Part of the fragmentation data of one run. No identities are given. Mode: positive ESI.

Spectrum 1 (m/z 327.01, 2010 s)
Peak m/z	I
98.985	999
128.954	28
168.098	27
174.993	467
251.001	192

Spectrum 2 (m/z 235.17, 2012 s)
Peak m/z	I
57.071	20
59.990	12
112.074	86
114.154	14
128.954	104
130.996	18
144.993	296
145.996	23
146.989	19
179.107	87
213.126	17
235.170	999

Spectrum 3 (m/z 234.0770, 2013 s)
Peak m/z	I
51.950	23
53.017	18
57.071	34
73.014	23
88.023	23
102.065	22
112.012	22
112.074	346
128.954	87
144.993	999
234.078	864

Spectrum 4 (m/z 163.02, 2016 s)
Peak m/z	I
105.034	512
110.104	60
139.019	83
153.055	65
163.019	999

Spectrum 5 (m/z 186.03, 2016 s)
Peak m/z	I
52.924	12
83.086	30
88.022	311
105.049	22
121.008	28
130.939	19
139.018	26
142.068	25
159.100	16
163.019	913
181.029	999
182.032	15

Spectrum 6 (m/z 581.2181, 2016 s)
Peak m/z	I
63.930	32
98.031	38
113.060	88
144.993	141
180.099	73
249.100	41
302.104	999
303.105	42
581.217	239

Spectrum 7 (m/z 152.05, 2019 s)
Peak m/z	I
53.003	7
58.066	123
59.074	169
89.060	12
90.968	8
152.048	999

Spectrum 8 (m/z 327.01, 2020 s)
Peak m/z	I
98.985	999
106.877	25
174.993	451
177.790	27
251.002	158
261.028	27

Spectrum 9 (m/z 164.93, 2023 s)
Peak m/z	I
62.983	112
119.020	360
137.031	91
142.035	999
143.036	83
160.046	75
164.931	923

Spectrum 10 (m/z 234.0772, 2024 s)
Peak m/z	I
70.993	27
88.022	40
112.074	239
128.954	159
144.993	999
149.059	36
193.962	34
234.077	874

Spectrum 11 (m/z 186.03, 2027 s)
Peak m/z	I
83.086	29
88.022	372
121.008	20
130.939	23
139.018	33
163.019	985
164.022	24
174.865	17
181.029	999

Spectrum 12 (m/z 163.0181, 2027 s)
Peak m/z	I
99.975	45
105.034	443
139.019	177
163.019	999

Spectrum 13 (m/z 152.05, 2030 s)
Peak m/z	I
52.920	8
58.066	125
59.074	216
65.010	8
126.872	9
134.060	13
152.048	999

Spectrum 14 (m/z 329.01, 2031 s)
Peak m/z	I
63.066	20
98.985	999
174.992	294
176.990	125
215.948	31
252.997	109

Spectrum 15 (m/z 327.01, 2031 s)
Peak m/z	I
58.908	23
98.985	999
174.993	454
251.001	153
270.253	25
271.188	26

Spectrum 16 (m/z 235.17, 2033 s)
Peak m/z	I
57.071	17
112.074	24
128.954	127
144.994	219
145.997	21
179.107	29
214.876	18
235.170	999

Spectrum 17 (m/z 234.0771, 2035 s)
Peak m/z	I
52.079	40
110.862	47
112.074	323
128.954	96
144.993	999
179.106	44
205.123	56
234.077	866

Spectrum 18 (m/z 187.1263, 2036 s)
Peak m/z	I
67.997	14
83.086	147
88.022	999
94.912	17
105.049	21
128.954	35
130.939	35
142.069	32
163.019	222
164.022	35
180.874	15
181.029	320
187.127	856

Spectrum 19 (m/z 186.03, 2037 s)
Peak m/z	I
52.047	12
83.086	36
88.022	429
121.008	37
130.938	21
139.019	21
149.998	14
163.019	998
168.898	16
181.029	999

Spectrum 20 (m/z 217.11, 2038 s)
Peak m/z	I
87.948	57
111.045	110
129.054	76
134.167	67
144.994	310
155.071	546
158.081	64
173.081	775
199.098	89
201.969	61
217.107	999

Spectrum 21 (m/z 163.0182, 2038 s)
Peak m/z	I
68.993	39
105.034	399
121.008	62
139.019	89
163.019	999

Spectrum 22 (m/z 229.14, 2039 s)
Peak m/z	I
55.055	345
77.921	208
83.086	999
97.928	223
128.954	292
129.055	336
147.065	458

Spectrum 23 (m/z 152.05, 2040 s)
Peak m/z	I
58.066	145
59.074	177
79.934	10
82.014	8
150.009	9
152.048	999

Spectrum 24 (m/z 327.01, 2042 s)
Peak m/z	I
98.985	999
119.113	31
128.955	43
174.993	554
244.964	29
251.000	173

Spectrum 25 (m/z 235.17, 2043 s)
Peak m/z	I
57.031	13
67.945	14
112.074	33
128.954	134
144.994	115
179.107	66
200.957	19
235.170	999

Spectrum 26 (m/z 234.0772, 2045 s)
Peak m/z	I
88.023	83
104.127	44
108.896	60
112.074	373
122.844	46
128.954	296
138.959	55
144.993	999
148.818	58
149.042	55
234.078	897

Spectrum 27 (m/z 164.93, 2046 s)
Peak m/z	I
75.879	58
119.019	341
142.035	838
143.036	73
160.046	105
164.931	999

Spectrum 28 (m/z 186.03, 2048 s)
Peak m/z	I
52.921	18
74.971	16
83.086	33
88.022	436
90.942	17
121.008	37
138.056	20
139.018	24
142.069	23
145.008	16
163.019	999
181.029	948
182.033	19

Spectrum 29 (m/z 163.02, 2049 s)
Peak m/z	I
85.029	49
105.034	502
121.008	59
135.982	46
139.018	87
163.019	999

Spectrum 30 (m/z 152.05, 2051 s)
Peak m/z	I
50.943	8
58.066	157
59.074	200
107.086	11
115.978	10
152.048	999

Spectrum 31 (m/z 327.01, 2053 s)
Peak m/z	I
56.958	23
61.075	27
79.004	28
98.985	999
132.133	30
149.039	35
174.993	647
200.036	35
251.000	198
288.323	33

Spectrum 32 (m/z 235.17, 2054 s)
Peak m/z	I
63.908	15
103.931	13
128.954	135
141.960	17
144.993	121
179.107	37
235.170	999

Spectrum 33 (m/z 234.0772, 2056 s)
Peak m/z	I
57.071	45
77.019	41
88.023	48
112.074	254
128.954	206
142.961	45
144.993	999
230.127	46
234.077	511

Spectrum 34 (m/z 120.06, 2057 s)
Peak m/z	I
54.982	29
91.055	75
93.071	43
113.848	40
120.056	999

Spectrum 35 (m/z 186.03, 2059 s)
Peak m/z	I
83.087	73
88.022	405
121.008	29
130.939	32
139.018	26
163.019	975
164.022	25
181.029	999

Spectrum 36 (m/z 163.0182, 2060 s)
Peak m/z	I
105.034	571
121.008	57
125.023	52
163.019	999

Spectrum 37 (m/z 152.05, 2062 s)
Peak m/z	I
58.066	146
59.074	227
64.919	10
89.061	15
91.119	9
93.070	10
152.048	999

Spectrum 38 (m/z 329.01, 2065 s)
Peak m/z	I
98.985	999
127.105	23
129.136	26
174.993	269
176.991	107
181.090	28
181.106	29
251.001	38
252.997	60
313.770	24

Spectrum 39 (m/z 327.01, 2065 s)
Peak m/z	I
98.985	999
101.021	29
102.924	30
157.823	30
174.993	468
251.000	126

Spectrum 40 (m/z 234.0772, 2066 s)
Peak m/z	I
57.071	86
88.023	73
112.074	383
128.954	353
144.993	999
149.060	83
234.077	929

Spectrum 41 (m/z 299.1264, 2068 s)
Peak m/z	I
57.071	39
63.035	40
66.964	42
130.939	400
153.014	80
187.001	999
243.064	168

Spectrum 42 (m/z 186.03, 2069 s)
Peak m/z	I
83.087	39
88.022	397
121.009	18
130.938	25
139.019	21
145.008	24
163.019	981
181.029	999
182.032	20

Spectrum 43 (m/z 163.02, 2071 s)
Peak m/z	I
64.017	47
105.034	436
139.019	82
163.019	999

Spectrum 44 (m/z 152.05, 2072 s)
Peak m/z	I
58.066	148
59.074	217
93.071	11
98.030	10
128.103	12
152.048	999

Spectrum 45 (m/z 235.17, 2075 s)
Peak m/z	I
74.087	14
128.954	119
144.994	78
145.995	17
179.107	82
215.897	17
218.091	18
222.783	18
224.958	16
235.170	999

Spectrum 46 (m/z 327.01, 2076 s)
Peak m/z	I
98.985	999
99.074	22
106.019	24
121.144	26
127.156	24
174.993	509
212.883	38
251.001	145

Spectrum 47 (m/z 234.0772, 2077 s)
Peak m/z	I
85.066	58
85.072	53
88.023	74
112.074	407
128.954	147
144.994	999
149.060	96
179.107	72
205.123	91
234.078	901

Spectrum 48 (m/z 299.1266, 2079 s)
Peak m/z	I
57.071	36
66.907	31
92.951	42
130.939	432
153.014	161
153.096	35
187.002	999
243.064	77
244.800	41

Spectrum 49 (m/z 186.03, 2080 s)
Peak m/z	I
79.955	16
80.027	17
83.086	96
88.022	466
121.009	19
128.954	20
130.939	20
139.019	24
145.008	24
163.019	903
164.023	17
181.029	999

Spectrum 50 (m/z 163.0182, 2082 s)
Peak m/z	I
105.034	432
121.008	46
139.019	65
163.019	999

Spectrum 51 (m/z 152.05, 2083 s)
Peak m/z	I
58.066	132
59.074	198
67.916	8
93.922	9
152.048	999

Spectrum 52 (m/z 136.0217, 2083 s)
Peak m/z	I
52.163	26
55.221	21
55.314	31
62.983	61
72.545	26
88.312	22
118.478	29
123.684	27
136.022	999

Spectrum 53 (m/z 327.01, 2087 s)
Peak m/z	I
83.903	25
88.007	24
90.900	28
98.985	999
174.993	432
251.000	117

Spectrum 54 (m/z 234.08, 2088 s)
Peak m/z	I
88.022	54
112.074	210
128.954	278
144.993	826
149.060	89
234.077	999

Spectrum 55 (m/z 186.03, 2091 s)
Peak m/z	I
52.971	16
54.010	17
82.079	19
83.086	37
88.022	439
104.853	17
130.939	44
139.018	30
163.019	947
181.029	999

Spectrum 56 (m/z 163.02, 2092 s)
Peak m/z	I
105.034	482
109.040	44
121.009	76
139.019	83
163.019	999

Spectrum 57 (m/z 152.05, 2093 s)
Peak m/z	I
58.066	134
59.074	189
82.650	11
92.321	11
111.179	10
139.354	12
152.048	999

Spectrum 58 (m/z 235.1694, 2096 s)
Peak m/z	I
57.071	33
128.954	131
144.994	122
179.108	128
235.170	999

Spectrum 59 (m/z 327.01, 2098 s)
Peak m/z	I
51.041	20
56.968	23
98.985	999
174.993	451
251.001	168
319.109	31
327.014	33

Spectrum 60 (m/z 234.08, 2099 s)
Peak m/z	I
56.967	46
57.071	64
88.022	65
88.114	48
112.074	254
128.954	206
144.993	789
205.123	62
234.077	999

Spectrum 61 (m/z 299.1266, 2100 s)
Peak m/z	I
130.939	412
159.945	52
187.002	999
212.855	74
243.064	236

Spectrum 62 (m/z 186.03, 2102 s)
Peak m/z	I
79.088	16
79.879	18
83.087	36
88.022	485
128.954	27
130.939	23
139.019	32
142.069	26
163.019	999
170.860	23
181.029	957

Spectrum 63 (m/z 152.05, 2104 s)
Peak m/z	I
58.066	149
59.074	210
112.974	9
152.048	999

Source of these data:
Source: Microbacterium_sp
Mass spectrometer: Q Exactive
Study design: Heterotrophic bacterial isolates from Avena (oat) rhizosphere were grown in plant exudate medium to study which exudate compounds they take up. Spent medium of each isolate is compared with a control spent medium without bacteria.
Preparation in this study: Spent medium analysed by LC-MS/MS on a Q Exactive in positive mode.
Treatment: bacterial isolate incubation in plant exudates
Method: Q Exactive, positive mode, LC-MS/MS
Material: spent medium
Strain: URHA0036
Project: Avena isolates exudates uptake
Accession: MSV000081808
